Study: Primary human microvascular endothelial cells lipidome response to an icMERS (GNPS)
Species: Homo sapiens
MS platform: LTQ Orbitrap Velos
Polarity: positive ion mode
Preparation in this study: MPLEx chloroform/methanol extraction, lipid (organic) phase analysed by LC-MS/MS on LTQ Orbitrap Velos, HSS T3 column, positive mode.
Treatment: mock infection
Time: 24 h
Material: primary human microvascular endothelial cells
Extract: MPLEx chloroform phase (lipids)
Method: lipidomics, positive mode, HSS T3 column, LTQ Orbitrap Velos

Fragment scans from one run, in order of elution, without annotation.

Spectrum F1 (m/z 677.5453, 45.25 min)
<peaks>
mz: 124.999, int: 4
mz: 184.072, int: 100
mz: 185.076, int: 29
mz: 186.076, int: 13
</peaks>

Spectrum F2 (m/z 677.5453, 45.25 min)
<peaks>
mz: 184.061, int: 100
mz: 185.044, int: 29
mz: 186.070, int: 15
mz: 621.494, int: 3
mz: 659.555, int: 15
</peaks>

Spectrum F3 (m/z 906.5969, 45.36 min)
<peaks>
mz: 282.975, int: 22
mz: 284.204, int: 6
mz: 287.090, int: 4
mz: 429.254, int: 6
mz: 594.049, int: 3
mz: 625.499, int: 6
mz: 633.569, int: 4
mz: 647.523, int: 100
mz: 655.474, int: 3
mz: 721.782, int: 5
mz: 746.653, int: 5
mz: 819.818, int: 4
mz: 844.695, int: 3
mz: 848.663, int: 3
mz: 871.776, int: 6
mz: 888.826, int: 10
mz: 889.752, int: 10
</peaks>

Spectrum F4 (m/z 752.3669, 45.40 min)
<peaks>
mz: 184.096, int: 100
mz: 361.214, int: 8
mz: 364.362, int: 12
mz: 375.371, int: 9
mz: 390.214, int: 10
mz: 392.112, int: 23
mz: 509.856, int: 10
mz: 569.560, int: 8
mz: 611.717, int: 37
mz: 647.739, int: 14
mz: 665.454, int: 21
mz: 689.775, int: 11
mz: 692.851, int: 8
mz: 693.622, int: 20
mz: 694.528, int: 17
mz: 707.106, int: 9
mz: 717.651, int: 30
mz: 720.929, int: 12
mz: 733.911, int: 17
mz: 734.797, int: 39
mz: 735.642, int: 26
mz: 743.835, int: 13
</peaks>

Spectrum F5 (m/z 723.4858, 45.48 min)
<peaks>
mz: 146.981, int: 14
mz: 184.072, int: 8
mz: 500.480, int: 3
mz: 540.472, int: 100
mz: 664.463, int: 28
</peaks>

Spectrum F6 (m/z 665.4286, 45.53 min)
<peaks>
mz: 146.981, int: 16
mz: 184.073, int: 6
mz: 227.199, int: 11
mz: 326.340, int: 11
mz: 340.355, int: 33
mz: 471.472, int: 4
mz: 496.274, int: 7
mz: 497.233, int: 8
mz: 509.757, int: 4
mz: 535.294, int: 14
mz: 540.471, int: 35
mz: 541.032, int: 4
mz: 541.475, int: 100
mz: 551.322, int: 4
mz: 552.324, int: 7
mz: 553.292, int: 9
mz: 553.347, int: 7
mz: 591.355, int: 28
mz: 605.498, int: 5
mz: 607.383, int: 12
mz: 609.396, int: 6
mz: 647.419, int: 52
</peaks>

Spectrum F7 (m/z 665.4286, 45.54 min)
<peaks>
mz: 326.356, int: 18
mz: 340.356, int: 72
mz: 541.514, int: 13
mz: 553.269, int: 3
mz: 591.401, int: 10
mz: 608.609, int: 4
mz: 609.379, int: 41
mz: 647.439, int: 100
mz: 648.364, int: 4
</peaks>

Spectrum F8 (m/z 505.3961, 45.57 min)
<peaks>
mz: 135.160, int: 7
mz: 193.116, int: 6
mz: 205.229, int: 3
mz: 209.077, int: 4
mz: 219.260, int: 4
mz: 250.037, int: 6
mz: 255.112, int: 4
mz: 317.358, int: 8
mz: 337.322, int: 9
mz: 362.275, int: 4
mz: 365.224, int: 7
mz: 377.397, int: 9
mz: 387.279, int: 3
mz: 446.784, int: 9
mz: 447.541, int: 10
mz: 449.342, int: 18
mz: 461.481, int: 6
mz: 469.515, int: 15
mz: 470.224, int: 8
mz: 473.407, int: 5
mz: 487.471, int: 100
mz: 488.716, int: 10
</peaks>

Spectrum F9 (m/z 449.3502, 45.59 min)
<peaks>
mz: 85.084, int: 33
mz: 86.105, int: 19
mz: 99.122, int: 23
mz: 100.101, int: 14
mz: 123.115, int: 5
mz: 137.099, int: 3
mz: 141.169, int: 82
mz: 142.135, int: 63
mz: 150.031, int: 4
mz: 151.182, int: 5
mz: 289.247, int: 35
mz: 290.210, int: 100
mz: 291.176, int: 91
mz: 307.349, int: 6
mz: 308.230, int: 17
mz: 309.230, int: 21
mz: 391.416, int: 6
mz: 413.479, int: 5
mz: 431.452, int: 36
</peaks>

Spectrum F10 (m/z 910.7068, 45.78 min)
<peaks>
mz: 255.230, int: 4
mz: 265.228, int: 3
mz: 283.017, int: 100
mz: 284.021, int: 15
mz: 341.305, int: 5
mz: 628.531, int: 8
mz: 629.558, int: 4
mz: 650.513, int: 13
mz: 651.527, int: 5
</peaks>

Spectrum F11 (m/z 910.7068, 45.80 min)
<peaks>
mz: 283.041, int: 36
mz: 283.974, int: 3
mz: 628.593, int: 9
mz: 629.666, int: 5
mz: 649.582, int: 15
mz: 650.595, int: 100
mz: 651.602, int: 68
mz: 669.649, int: 4
</peaks>

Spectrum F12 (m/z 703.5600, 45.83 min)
<peaks>
mz: 184.060, int: 100
mz: 185.049, int: 30
mz: 186.043, int: 12
mz: 685.608, int: 16
</peaks>
